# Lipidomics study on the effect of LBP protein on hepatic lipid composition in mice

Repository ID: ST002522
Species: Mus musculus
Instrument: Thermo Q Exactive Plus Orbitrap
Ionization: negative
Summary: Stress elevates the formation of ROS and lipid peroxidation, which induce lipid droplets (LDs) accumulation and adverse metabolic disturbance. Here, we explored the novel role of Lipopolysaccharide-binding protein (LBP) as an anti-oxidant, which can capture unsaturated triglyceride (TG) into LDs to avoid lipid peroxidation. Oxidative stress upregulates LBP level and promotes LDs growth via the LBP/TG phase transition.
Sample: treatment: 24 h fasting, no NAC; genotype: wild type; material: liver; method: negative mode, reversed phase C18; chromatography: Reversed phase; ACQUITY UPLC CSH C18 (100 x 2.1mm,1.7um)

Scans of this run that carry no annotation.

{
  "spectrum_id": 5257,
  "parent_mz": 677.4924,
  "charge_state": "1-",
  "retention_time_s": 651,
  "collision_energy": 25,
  "mass": [79.9139, 121.1355, 175.2168, 257.2756, 301.2312, 439.8474, 541.3463],
  "int": [43, 46, 52, 49, 100, 57, 56]
}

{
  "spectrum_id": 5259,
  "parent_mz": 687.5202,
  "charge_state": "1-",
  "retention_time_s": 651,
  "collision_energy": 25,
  "mass": [110.9422, 135.1350, 145.8677, 159.0838, 261.7484, 301.2330, 473.2440, 641.5707, 647.5895],
  "int": [22, 19, 19, 29, 18, 30, 20, 100, 22]
}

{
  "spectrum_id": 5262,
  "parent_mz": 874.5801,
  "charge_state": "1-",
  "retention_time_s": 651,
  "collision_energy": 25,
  "mass": [87.0080, 88.9843, 112.9846, 279.2327, 283.2654, 548.4737, 704.0649, 874.5890],
  "int": [20, 7, 100, 15, 9, 7, 6, 8]
}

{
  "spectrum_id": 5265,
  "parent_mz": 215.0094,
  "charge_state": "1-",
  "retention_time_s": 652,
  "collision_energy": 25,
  "mass": [215.0093, 215.0483, 215.0583, 215.1274],
  "int": [100, 1, 1, 1]
}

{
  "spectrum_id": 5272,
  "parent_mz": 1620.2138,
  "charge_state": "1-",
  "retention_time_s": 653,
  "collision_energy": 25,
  "mass": [85.8419, 281.2485, 283.2640, 301.2267, 508.3425, 772.5864, 832.6091],
  "int": [4, 90, 30, 3, 6, 100, 6]
}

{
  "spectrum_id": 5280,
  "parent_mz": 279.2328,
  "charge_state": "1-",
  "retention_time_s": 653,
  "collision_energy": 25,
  "mass": [82.6265, 279.2328],
  "int": [1, 100]
}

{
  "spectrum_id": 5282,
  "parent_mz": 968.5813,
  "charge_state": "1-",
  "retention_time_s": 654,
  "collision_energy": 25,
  "mass": [89.0232, 101.0235, 112.9845, 113.0236, 119.0341, 151.0173, 180.9724, 195.0419, 301.2405, 313.1996, 407.6626, 644.6016, 806.6545, 936.4603],
  "int": [12, 13, 100, 9, 8, 5, 9, 5, 13, 6, 5, 10, 9, 10]
}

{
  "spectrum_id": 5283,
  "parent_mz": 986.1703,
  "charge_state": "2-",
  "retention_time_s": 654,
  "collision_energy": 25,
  "mass": [77.5260, 85.6896, 86.0451, 146.9602, 152.9949, 174.9561, 197.2468, 228.9438, 268.7704, 279.2331, 280.2372, 281.2479, 282.2520, 283.2654, 301.2232, 302.9444, 415.2249, 447.2528, 502.1218, 709.4838, 772.5835, 773.5864, 905.4972, 906.4973, 940.6312, 986.1696, 1296.1874, 1488.0328],
  "int": [4, 4, 4, 4, 33, 27, 5, 7, 4, 100, 19, 27, 5, 7, 6, 4, 12, 7, 4, 5, 9, 7, 6, 7, 7, 6, 5, 4]
}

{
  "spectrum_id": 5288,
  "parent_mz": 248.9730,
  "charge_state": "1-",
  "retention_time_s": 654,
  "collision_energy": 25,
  "mass": [248.9729, 249.0214, 249.0356, 249.1488],
  "int": [100, 1, 1, 1]
}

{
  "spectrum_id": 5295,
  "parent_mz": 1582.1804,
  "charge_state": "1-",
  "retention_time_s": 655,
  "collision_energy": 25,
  "mass": [76.1781, 88.3962, 140.0111, 196.0383, 207.8866, 211.8006, 283.2643, 284.2673, 287.2745, 290.4887, 331.2641, 331.3106, 332.2677, 346.3661, 480.3067, 481.3130, 587.1190, 794.5706, 795.5739, 859.6072],
  "int": [3, 2, 3, 3, 2, 3, 39, 11, 3, 3, 100, 3, 33, 3, 7, 4, 2, 48, 52, 3]
}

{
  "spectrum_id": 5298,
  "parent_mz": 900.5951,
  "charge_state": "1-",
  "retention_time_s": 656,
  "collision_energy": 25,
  "mass": [112.9846, 281.2487, 301.2173, 772.5857],
  "int": [100, 3, 3, 3]
}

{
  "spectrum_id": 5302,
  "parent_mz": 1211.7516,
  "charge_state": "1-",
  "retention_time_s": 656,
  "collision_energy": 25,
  "mass": [78.9579, 152.9950, 171.0065, 279.2333, 301.2230, 305.2486, 415.2248, 433.2383, 441.2413, 459.2508, 569.2341, 695.4667, 721.4822, 1211.7505],
  "int": [20, 100, 5, 46, 6, 16, 20, 21, 4, 16, 2, 9, 15, 52]
}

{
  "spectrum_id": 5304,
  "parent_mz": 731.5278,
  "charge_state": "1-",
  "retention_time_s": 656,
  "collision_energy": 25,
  "mass": [281.2482, 301.2052, 301.2383, 303.2328],
  "int": [100, 56, 82, 68]
}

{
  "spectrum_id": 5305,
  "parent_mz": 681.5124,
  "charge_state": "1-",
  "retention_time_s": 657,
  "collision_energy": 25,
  "mass": [131.8326, 189.0777, 216.2234, 240.1502, 253.2176, 281.2487, 301.2046, 301.2469, 394.9951],
  "int": [19, 22, 22, 20, 84, 100, 91, 47, 22]
}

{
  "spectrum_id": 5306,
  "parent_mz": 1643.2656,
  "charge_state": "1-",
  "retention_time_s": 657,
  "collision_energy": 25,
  "mass": [78.9582, 88.4038, 168.0424, 281.2486, 283.2633, 769.6208, 772.5952, 795.6391, 796.6373, 855.6666],
  "int": [3, 3, 5, 8, 2, 2, 7, 100, 4, 3]
}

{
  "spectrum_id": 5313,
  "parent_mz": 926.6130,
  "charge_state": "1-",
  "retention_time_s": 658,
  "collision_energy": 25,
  "mass": [112.9847, 116.9555, 152.9953, 279.2338, 301.2203, 303.2325, 311.2968, 319.2818, 379.9280, 508.3362, 794.5701, 806.9938, 901.7245, 910.3593, 926.6154],
  "int": [100, 4, 6, 9, 16, 66, 28, 4, 5, 5, 35, 4, 5, 4, 49]
}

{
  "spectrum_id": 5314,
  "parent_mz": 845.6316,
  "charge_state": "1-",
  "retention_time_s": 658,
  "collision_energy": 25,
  "mass": [78.9575, 136.8321, 144.9201, 168.0423, 279.2308, 280.2378, 328.2345, 356.9383, 476.3733, 785.5953, 795.6390, 813.4230],
  "int": [3, 2, 2, 11, 6, 2, 3, 3, 3, 4, 100, 3]
}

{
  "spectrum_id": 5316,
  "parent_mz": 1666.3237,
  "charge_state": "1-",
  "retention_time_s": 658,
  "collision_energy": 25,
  "mass": [88.1187, 129.1247, 135.5229, 168.0427, 226.4779, 292.0651, 301.1942, 301.2296, 322.9003, 402.7596, 769.6252, 795.6387, 796.6442, 797.6406, 856.6523, 1621.3007],
  "int": [5, 5, 5, 10, 14, 5, 6, 12, 5, 5, 8, 100, 99, 6, 5, 6]
}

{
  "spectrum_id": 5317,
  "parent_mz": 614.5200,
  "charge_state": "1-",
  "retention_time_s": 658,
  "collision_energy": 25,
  "mass": [140.0307, 191.2464, 194.1061, 204.8710, 218.9294, 219.8952],
  "int": [79, 92, 100, 91, 91, 82]
}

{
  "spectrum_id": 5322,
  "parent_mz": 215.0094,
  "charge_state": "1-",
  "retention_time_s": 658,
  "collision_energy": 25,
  "mass": [214.9597, 215.0093, 215.0484, 215.0577, 215.1273],
  "int": [1, 100, 1, 1, 1]
}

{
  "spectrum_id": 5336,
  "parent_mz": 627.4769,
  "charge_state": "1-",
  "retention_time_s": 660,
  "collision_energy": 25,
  "mass": [120.9155, 151.1522, 187.9375, 274.2080, 301.2078, 389.3611],
  "int": [42, 49, 46, 46, 100, 43]
}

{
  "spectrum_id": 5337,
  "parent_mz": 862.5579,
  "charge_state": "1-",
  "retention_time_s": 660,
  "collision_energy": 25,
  "mass": [135.1414, 261.1938, 283.2641, 301.2376, 303.2335, 308.2681, 309.2713, 331.2642, 331.3097, 340.0062, 480.3089, 552.7668, 572.8743, 794.5708, 799.3666, 802.6591, 862.5579],
  "int": [2, 2, 36, 5, 7, 3, 3, 100, 2, 2, 7, 2, 2, 71, 2, 10, 8]
}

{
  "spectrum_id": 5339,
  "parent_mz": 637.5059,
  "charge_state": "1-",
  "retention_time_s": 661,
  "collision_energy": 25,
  "mass": [94.1050, 144.9062, 406.2402, 505.3181, 591.5482],
  "int": [53, 56, 52, 100, 58]
}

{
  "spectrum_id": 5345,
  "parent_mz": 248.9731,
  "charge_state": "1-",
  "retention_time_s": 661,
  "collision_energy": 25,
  "mass": [112.9846, 248.9730],
  "int": [4, 100]
}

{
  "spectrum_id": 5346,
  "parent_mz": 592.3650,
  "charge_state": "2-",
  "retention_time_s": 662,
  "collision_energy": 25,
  "mass": [152.9950, 279.2328, 280.2364, 415.2252, 461.2500, 592.3672, 905.4943],
  "int": [31, 100, 11, 13, 3, 3, 3]
}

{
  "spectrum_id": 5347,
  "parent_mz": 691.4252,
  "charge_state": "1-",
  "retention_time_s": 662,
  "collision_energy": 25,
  "mass": [99.9246, 100.9327, 115.9197, 116.9276, 154.9439, 255.2341, 279.2337, 301.2070, 353.1423, 355.1069, 355.1583, 379.1576, 411.1853, 435.1830, 645.5316, 691.4237],
  "int": [8, 2, 32, 6, 4, 2, 4, 3, 2, 3, 100, 11, 5, 2, 3, 23]
}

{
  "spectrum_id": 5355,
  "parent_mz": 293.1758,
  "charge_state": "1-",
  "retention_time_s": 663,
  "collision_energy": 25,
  "mass": [193.1592, 220.1464, 221.1543, 236.1050, 249.1858, 293.1775],
  "int": [12, 17, 72, 100, 6, 52]
}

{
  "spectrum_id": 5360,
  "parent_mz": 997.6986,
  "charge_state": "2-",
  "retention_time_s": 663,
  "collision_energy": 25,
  "mass": [78.9578, 126.2313, 152.9950, 168.0423, 226.5275, 279.2327, 280.2361, 301.2202, 303.2318, 415.2255, 416.2292, 447.2524, 448.2637, 489.2603, 592.3594, 592.8617, 709.4767, 710.4876, 794.5749, 795.6394, 796.6421, 797.6431, 905.4968, 906.4937, 997.7010],
  "int": [7, 2, 34, 7, 5, 100, 20, 5, 2, 15, 4, 10, 2, 3, 3, 3, 5, 4, 3, 47, 29, 4, 6, 4, 4]
}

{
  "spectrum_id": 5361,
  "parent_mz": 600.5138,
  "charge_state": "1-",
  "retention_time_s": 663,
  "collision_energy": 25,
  "mass": [78.6765, 81.0282, 133.7186, 148.7756, 202.0228, 231.3179, 245.3600, 313.6006, 600.5207],
  "int": [78, 60, 75, 71, 82, 70, 76, 80, 100]
}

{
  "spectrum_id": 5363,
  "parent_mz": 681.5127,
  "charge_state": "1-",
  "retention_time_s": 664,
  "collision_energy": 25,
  "mass": [130.1353, 178.8654, 206.8005, 224.9761, 255.2331, 279.2326, 301.2021, 301.2422, 373.2751],
  "int": [6, 6, 7, 6, 52, 100, 10, 14, 9]
}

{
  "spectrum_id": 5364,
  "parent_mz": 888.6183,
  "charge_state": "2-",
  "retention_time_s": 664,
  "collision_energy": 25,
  "mass": [152.9950, 279.2328, 280.2362, 415.2256, 416.2278, 461.2500, 461.7535, 592.3649, 592.8667, 593.3685, 905.4943, 906.4988],
  "int": [29, 100, 20, 16, 4, 5, 3, 14, 15, 3, 6, 5]
}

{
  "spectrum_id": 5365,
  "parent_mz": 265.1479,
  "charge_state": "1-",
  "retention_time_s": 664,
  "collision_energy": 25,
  "mass": [96.9590, 265.1476],
  "int": [5, 100]
}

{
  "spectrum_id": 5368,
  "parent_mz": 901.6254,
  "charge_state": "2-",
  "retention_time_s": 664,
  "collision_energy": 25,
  "mass": [112.9845, 152.9950, 279.2328, 280.2362, 305.2482, 415.2257, 416.2278, 461.2498, 461.7495, 489.2630, 592.3658, 592.8651, 593.3662, 605.3762, 605.8734, 766.5451, 905.4961, 906.4996],
  "int": [3, 31, 100, 17, 6, 15, 4, 5, 2, 2, 13, 15, 2, 3, 2, 2, 6, 4]
}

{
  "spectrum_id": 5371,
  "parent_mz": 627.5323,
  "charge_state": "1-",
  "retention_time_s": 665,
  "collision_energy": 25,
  "mass": [128.8765, 196.1010, 301.2151, 337.9729, 593.0485],
  "int": [29, 33, 100, 33, 42]
}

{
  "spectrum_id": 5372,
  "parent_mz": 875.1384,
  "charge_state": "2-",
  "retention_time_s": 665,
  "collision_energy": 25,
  "mass": [152.9951, 279.2329, 280.2358, 415.2260, 416.2285, 461.2483, 489.2628, 592.3636, 592.8660, 814.6533, 905.4958],
  "int": [23, 100, 7, 17, 2, 6, 3, 25, 10, 2, 9]
}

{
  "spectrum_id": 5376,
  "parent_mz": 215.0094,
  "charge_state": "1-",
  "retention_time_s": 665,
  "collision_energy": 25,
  "mass": [214.9607, 215.0093, 215.0582, 215.1275],
  "int": [1, 100, 1, 1]
}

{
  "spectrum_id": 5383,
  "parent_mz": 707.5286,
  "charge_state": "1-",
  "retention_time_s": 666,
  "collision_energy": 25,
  "mass": [82.1073, 117.0357, 155.9598, 163.8416, 279.2330, 280.2370, 281.2191, 281.2484, 397.2760, 399.2924, 661.4644, 671.5349],
  "int": [3, 10, 3, 3, 100, 5, 3, 84, 4, 5, 4, 2]
}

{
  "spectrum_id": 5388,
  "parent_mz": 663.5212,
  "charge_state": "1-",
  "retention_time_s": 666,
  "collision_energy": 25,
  "mass": [279.2306, 301.2022, 301.2357, 399.4857, 407.9984, 468.3623, 480.5045, 525.6071],
  "int": [50, 43, 100, 42, 41, 42, 41, 41]
}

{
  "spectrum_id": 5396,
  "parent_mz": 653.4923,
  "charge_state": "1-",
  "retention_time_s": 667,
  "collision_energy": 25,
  "mass": [87.0079, 88.0029, 144.9060, 247.9769, 301.2170, 502.9200],
  "int": [42, 100, 32, 28, 89, 26]
}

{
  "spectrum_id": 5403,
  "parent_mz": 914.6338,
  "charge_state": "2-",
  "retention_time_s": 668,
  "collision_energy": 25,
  "mass": [80.2659, 108.2087, 126.2315, 152.9951, 172.8363, 227.9931, 279.2331, 280.2362, 301.2259, 305.2486, 306.2500, 340.8427, 415.2251, 441.2406, 461.2501, 605.3732, 605.8755, 905.4982, 931.5131, 982.7665, 1060.8162, 1283.1066],
  "int": [3, 3, 3, 52, 2, 3, 100, 11, 3, 65, 5, 3, 18, 5, 6, 33, 9, 9, 6, 3, 3, 4]
}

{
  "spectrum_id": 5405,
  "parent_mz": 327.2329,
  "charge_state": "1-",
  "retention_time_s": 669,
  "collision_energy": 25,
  "mass": [75.0076, 183.8225, 229.1950, 255.2369, 269.2115, 283.2449, 324.7085, 327.2305],
  "int": [18, 9, 14, 10, 12, 52, 9, 100]
}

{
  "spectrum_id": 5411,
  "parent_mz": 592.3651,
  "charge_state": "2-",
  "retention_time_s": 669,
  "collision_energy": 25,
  "mass": [152.9950, 279.2327, 280.2364, 300.0285, 301.2251, 403.1179, 415.2258, 435.1613, 461.2486, 592.3644, 678.7861, 905.4973, 1095.7538, 1106.7800],
  "int": [30, 100, 10, 2, 5, 2, 12, 2, 3, 5, 2, 4, 3, 2]
}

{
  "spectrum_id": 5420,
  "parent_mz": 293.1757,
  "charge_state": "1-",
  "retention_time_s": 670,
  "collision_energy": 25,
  "mass": [193.1591, 220.1466, 221.1543, 236.1051, 249.1858, 293.1777],
  "int": [11, 17, 73, 100, 6, 60]
}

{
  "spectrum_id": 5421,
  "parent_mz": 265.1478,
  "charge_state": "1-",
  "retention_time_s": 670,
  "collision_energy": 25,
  "mass": [96.9590, 265.1477],
  "int": [6, 100]
}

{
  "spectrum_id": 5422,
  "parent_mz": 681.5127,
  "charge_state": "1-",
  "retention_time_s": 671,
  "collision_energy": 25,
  "mass": [180.9102, 244.1602, 255.2333, 279.2327, 301.2026, 301.2403, 426.3452, 560.0503, 635.5964],
  "int": [14, 13, 44, 100, 22, 23, 11, 13, 14]
}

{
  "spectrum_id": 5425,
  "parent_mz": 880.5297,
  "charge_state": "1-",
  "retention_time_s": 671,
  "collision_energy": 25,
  "mass": [112.9846, 196.0373, 281.2126, 281.2484, 283.2641, 301.2326, 303.2338, 309.2829, 328.2360, 329.2463, 480.3105, 547.1639, 744.5549, 812.5411, 820.5798],
  "int": [7, 3, 2, 92, 36, 5, 3, 3, 3, 6, 6, 2, 100, 14, 7]
}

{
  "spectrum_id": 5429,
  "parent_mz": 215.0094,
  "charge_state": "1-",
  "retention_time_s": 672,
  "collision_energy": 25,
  "mass": [215.0092, 215.0483, 215.0582, 215.1279],
  "int": [100, 1, 1, 1]
}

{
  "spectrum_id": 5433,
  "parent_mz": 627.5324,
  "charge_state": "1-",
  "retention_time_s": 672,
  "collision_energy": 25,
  "mass": [89.5767, 114.3396, 116.9518, 152.4085, 230.5337, 389.5831, 492.4039, 627.5254],
  "int": [18, 14, 13, 14, 16, 16, 16, 100]
}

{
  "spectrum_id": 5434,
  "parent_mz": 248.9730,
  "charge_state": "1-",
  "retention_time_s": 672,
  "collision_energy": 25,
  "mass": [112.9846, 154.9734, 248.9729],
  "int": [3, 1, 100]
}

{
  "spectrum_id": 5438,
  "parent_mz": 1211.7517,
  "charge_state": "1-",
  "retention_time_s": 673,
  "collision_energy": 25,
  "mass": [78.9579, 152.9950, 171.0054, 279.2328, 280.2365, 305.2486, 415.2257, 433.2358, 441.2409, 459.2524, 489.2656, 569.2311, 695.4623, 721.4825, 857.4658, 1211.7494],
  "int": [20, 100, 4, 53, 4, 18, 23, 40, 5, 9, 3, 3, 8, 17, 3, 55]
}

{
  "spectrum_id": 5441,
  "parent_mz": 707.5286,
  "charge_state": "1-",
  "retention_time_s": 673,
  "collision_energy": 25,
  "mass": [80.0891, 117.0356, 279.2325, 281.2491, 301.2082, 353.0293, 399.2934, 444.6905, 520.5620],
  "int": [6, 7, 100, 74, 14, 6, 6, 6, 6]
}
